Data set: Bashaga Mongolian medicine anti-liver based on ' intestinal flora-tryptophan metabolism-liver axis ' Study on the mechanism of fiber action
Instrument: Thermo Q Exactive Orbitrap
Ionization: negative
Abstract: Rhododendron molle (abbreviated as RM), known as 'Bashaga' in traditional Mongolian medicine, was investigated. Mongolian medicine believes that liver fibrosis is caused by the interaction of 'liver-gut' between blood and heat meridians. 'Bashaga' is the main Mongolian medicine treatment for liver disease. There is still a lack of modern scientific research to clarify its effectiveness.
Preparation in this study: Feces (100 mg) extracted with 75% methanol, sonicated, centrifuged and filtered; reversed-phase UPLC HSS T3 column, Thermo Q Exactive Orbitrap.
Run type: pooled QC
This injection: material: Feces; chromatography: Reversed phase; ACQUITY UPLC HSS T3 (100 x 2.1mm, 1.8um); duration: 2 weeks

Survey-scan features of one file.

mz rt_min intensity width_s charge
565.284 5.18 7.2e4 22 -
293.630 5.18 6.0e4 17 -
481.294 5.18 5.6e4 13 -
455.280 5.18 4.8e4 19 -
469.296 5.18 4.1e4 13 -
270.778 5.18 3.5e4 19 -
399.239 5.18 2.6e4 17 -
455.265 5.18 2.4e4 20 -
193.815 5.21 5.1e5 19 -
126.904 5.21 3.6e5 26 -
552.127 5.21 3.5e5 17 1
325.202 5.21 2.8e5 17 -
164.835 5.21 2.8e5 28 -
224.803 5.21 2.6e5 20 -
226.824 5.21 2.3e5 13 -
134.864 5.21 2.2e5 28 -
257.819 5.21 2.1e5 17 -
461.291 5.21 2.0e5 13 1
176.836 5.21 2.0e5 20 -
196.811 5.21 1.8e5 20 -
226.801 5.21 1.6e5 28 -
136.862 5.21 1.4e5 19 -
145.861 5.21 1.4e5 26 -
311.150 5.21 1.3e5 11 -
659.318 5.21 1.3e5 11 -
177.844 5.21 1.3e5 13 -
179.841 5.21 1.1e5 15 -
556.121 5.21 1.1e5 13 -
200.805 5.21 1.1e5 15 -
335.223 5.21 1.0e5 11 -
146.960 5.21 1.0e5 145 -
237.186 5.21 9.7e4 9 -
509.312 5.21 9.1e4 15 -
203.798 5.21 8.4e4 13 -
493.354 5.21 8.3e4 19 -
391.213 5.21 8.2e4 15 -
457.281 5.21 7.4e4 24 -
517.317 5.21 7.3e4 17 -
362.714 5.21 7.0e4 13 -
475.343 5.21 6.3e4 15 -
582.213 5.21 6.2e4 15 -
374.145 5.21 5.9e4 11 -
541.284 5.21 5.7e4 17 -
316.739 5.21 5.7e4 15 -
572.344 5.21 5.6e4 11 -
556.351 5.21 5.5e4 15 -
409.172 5.21 5.4e4 11 -
268.779 5.21 5.3e4 17 -
397.259 5.21 5.0e4 37 -
328.052 5.21 4.4e4 28 -
329.028 5.21 4.2e4 17 -
585.310 5.21 4.2e4 13 -
181.159 5.21 3.0e4 19 -
409.224 5.21 2.6e4 15 -
525.342 5.21 2.6e4 15 -
586.323 5.21 2.4e4 17 -
883.502 5.25 5.2e5 11 1
459.273 5.25 4.4e5 11 1
926.484 5.25 2.7e5 13 -
498.318 5.25 1.1e5 15 1
392.229 5.25 9.7e4 9 -
225.055 5.25 5.7e4 11 -
655.442 5.25 5.2e4 19 -
541.211 5.25 4.4e4 13 -
552.204 5.25 3.0e4 15 -
174.955 5.29 4.3e5 156 -
135.970 5.29 4.1e5 13 -
381.172 5.29 4.0e5 9 1
132.867 5.29 3.8e5 26 -
393.195 5.29 3.1e5 9 1
317.176 5.29 2.6e5 6 -
497.348 5.29 2.4e5 11 1
191.946 5.29 2.2e5 72 -
580.197 5.29 2.2e5 15 1
449.327 5.29 2.1e5 17 -
265.145 5.29 2.0e5 9 -
129.975 5.29 1.9e5 9 -
554.204 5.29 1.6e5 13 -
191.854 5.29 1.5e5 22 -
477.322 5.29 1.5e5 30 1
551.304 5.29 1.4e5 17 -
605.203 5.29 1.3e5 13 -
411.235 5.29 1.2e5 15 -
535.220 5.29 1.1e5 9 -
578.219 5.29 1.1e5 11 1
185.865 5.29 1.1e5 24 -
423.185 5.29 1.0e5 11 -
535.273 5.29 8.4e4 9 -
158.846 5.29 7.5e4 19 -
401.200 5.29 7.3e4 20 -
383.243 5.29 7.3e4 9 -
356.047 5.29 7.1e4 19 -
160.024 5.29 6.9e4 17 -
166.891 5.29 5.8e4 124 -
248.922 5.29 5.6e4 24 -
170.832 5.29 5.6e4 15 -
465.286 5.29 5.6e4 15 -
327.858 5.29 5.3e4 13 -
117.054 5.29 5.2e4 44 -
245.043 5.29 5.2e4 19 -
119.946 5.29 5.1e4 37 -
227.128 5.29 5.0e4 20 -
225.149 5.29 5.0e4 13 -
170.870 5.29 2.5e4 22 -
555.298 5.29 2.2e4 43 -
593.334 5.32 5.2e5 13 1
721.429 5.32 2.5e5 15 1
313.238 5.32 2.1e5 13 -
549.104 5.32 1.8e5 6 -
683.145 5.32 1.8e5 15 1
491.301 5.32 1.5e5 11 -
459.179 5.32 1.3e5 9 -
519.332 5.32 1.1e5 11 1
449.291 5.32 9.7e4 11 -
159.878 5.32 9.5e4 30 -
553.320 5.32 8.9e4 19 -
505.354 5.32 7.8e4 11 -
459.115 5.32 7.1e4 15 -
177.091 5.32 7.1e4 11 -
285.207 5.32 6.9e4 9 -
897.483 5.32 6.8e4 9 -
139.872 5.32 6.4e4 33 -
700.136 5.32 5.9e4 17 -
158.978 5.32 5.9e4 28 -
529.284 5.32 5.9e4 15 -
557.369 5.32 4.7e4 11 -
622.266 5.32 4.2e4 6 -
657.457 5.32 3.7e4 19 -
243.196 5.32 3.1e4 13 -
269.176 5.36 1.1e5 9 -
487.323 5.36 7.2e4 11 -
534.308 5.36 5.8e4 11 -
487.174 5.36 5.1e4 15 -
443.280 5.36 5.0e4 48 -
695.274 5.39 1.8e5 6 -
212.884 5.39 1.5e5 91 -
649.268 5.39 1.3e5 9 -
497.294 5.39 1.2e5 17 1
407.211 5.39 7.1e4 15 -
533.348 5.39 5.8e4 9 -
593.130 5.43 2.1e5 9 -
491.210 5.43 1.2e5 7 -
433.260 5.43 4.0e4 19 -
633.400 5.47 3.7e5 9 -
375.194 5.47 7.0e4 9 -
731.494 5.47 6.7e4 7 -
403.249 5.47 6.5e4 17 -
387.275 5.47 3.3e4 9 -
421.797 5.47 2.2e4 37 -
205.923 5.47 2.2e4 11 -
309.171 5.50 5.2e5 9 -
407.280 5.50 3.1e5 11 1
309.207 5.50 1.4e5 17 1
519.278 5.50 1.3e5 9 -
513.288 5.50 4.8e4 67 -
289.744 5.50 4.0e4 17 -
171.065 5.50 3.4e4 24 -
379.249 5.50 3.3e4 24 -
220.834 5.50 3.2e4 28 -
148.918 5.50 3.1e4 22 -
467.301 5.50 3.1e4 13 -
494.320 5.50 2.6e4 11 -
495.369 5.50 2.6e4 37 -
335.223 5.50 2.5e4 13 -
218.876 5.50 2.4e4 22 -
236.105 5.54 3.7e5 9 -
307.191 5.54 3.1e5 9 -
221.154 5.54 2.0e5 9 -
465.297 5.54 1.3e5 11 -
489.359 5.54 1.3e5 11 1
454.017 5.54 9.6e4 11 -
891.473 5.54 9.1e4 9 -
456.014 5.54 8.1e4 9 -
511.328 5.54 8.0e4 17 -
393.101 5.54 7.3e4 9 -
377.233 5.54 6.0e4 17 -
529.242 5.54 4.4e4 11 -
457.257 5.57 4.0e5 9 1
779.546 5.57 3.4e5 6 1
452.265 5.57 2.3e5 9 -
550.111 5.57 2.0e5 11 -
474.247 5.57 1.7e5 9 -
552.108 5.57 1.7e5 11 -
552.188 5.57 1.1e5 15 -
251.201 5.57 1.1e5 11 -
279.160 5.57 1.1e5 9 -
365.233 5.57 9.4e4 9 -
578.182 5.57 7.5e4 11 -
379.215 5.57 6.5e4 13 -
603.187 5.57 6.2e4 13 -
426.250 5.57 5.3e4 9 -
525.288 5.57 5.1e4 15 -
698.909 5.57 4.9e4 24 -
554.105 5.57 4.6e4 13 -
519.227 5.57 4.0e4 9 -
475.343 5.57 4.0e4 15 -
148.051 5.57 3.9e4 20 -
512.323 5.57 3.7e4 9 -
130.040 5.57 3.5e4 13 -
569.180 5.57 3.5e4 15 -
